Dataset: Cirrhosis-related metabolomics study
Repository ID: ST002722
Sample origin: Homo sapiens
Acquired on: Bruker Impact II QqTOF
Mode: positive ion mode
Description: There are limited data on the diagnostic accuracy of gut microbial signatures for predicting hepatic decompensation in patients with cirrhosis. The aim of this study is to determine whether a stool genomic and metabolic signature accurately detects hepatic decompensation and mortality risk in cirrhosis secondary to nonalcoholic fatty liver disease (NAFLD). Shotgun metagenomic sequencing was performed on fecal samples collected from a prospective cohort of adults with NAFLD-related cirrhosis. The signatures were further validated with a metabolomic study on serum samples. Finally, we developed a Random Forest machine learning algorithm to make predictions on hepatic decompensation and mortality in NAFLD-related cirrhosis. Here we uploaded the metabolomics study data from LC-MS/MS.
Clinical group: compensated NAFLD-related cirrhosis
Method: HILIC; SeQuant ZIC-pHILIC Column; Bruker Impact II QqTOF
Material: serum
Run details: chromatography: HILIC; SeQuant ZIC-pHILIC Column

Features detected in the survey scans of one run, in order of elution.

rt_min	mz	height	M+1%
10.35	115.091	4.3e3	-
10.35	221.108	4.1e3	-
10.35	179.045	4.0e3	-
10.35	603.073	4.0e3	-
10.35	656.078	3.7e3	-
10.35	793.578	3.6e3	-
10.35	177.081	3.4e3	-
10.35	499.064	3.4e3	-
10.35	604.073	3.3e3	-
10.35	794.577	3.3e3	-
10.35	501.061	3.0e3	-
10.35	148.009	2.8e3	-
10.40	126.027	5.7e4	3
10.40	198.103	4.5e3	-
10.40	141.060	4.4e3	-
10.40	792.580	3.1e3	-
10.45	130.113	2.9e5	5
10.45	115.043	6.3e3	-
10.49	176.108	9.3e4	8
10.49	133.066	7.1e4	6
10.49	159.082	6.8e4	7
10.49	87.059	9.9e3	-
10.49	116.039	4.7e3	-
10.49	113.075	4.7e3	-
10.54	130.054	1.7e5	-
10.54	102.059	5.2e4	-
10.54	84.048	2.4e4	7
10.54	131.039	3.1e3	-
10.59	148.065	6.7e5	5
10.64	106.054	3.5e4	5
10.64	170.048	5.9e3	-
10.64	248.130	4.8e3	-
10.68	280.145	9.8e3	15
10.68	310.120	8.4e3	-
10.68	294.161	8.0e3	19
10.68	276.125	7.9e3	-
10.68	276.150	3.5e3	-
10.68	145.054	2.7e3	-
10.73	195.038	1.7e4	-
10.73	205.087	5.2e3	-
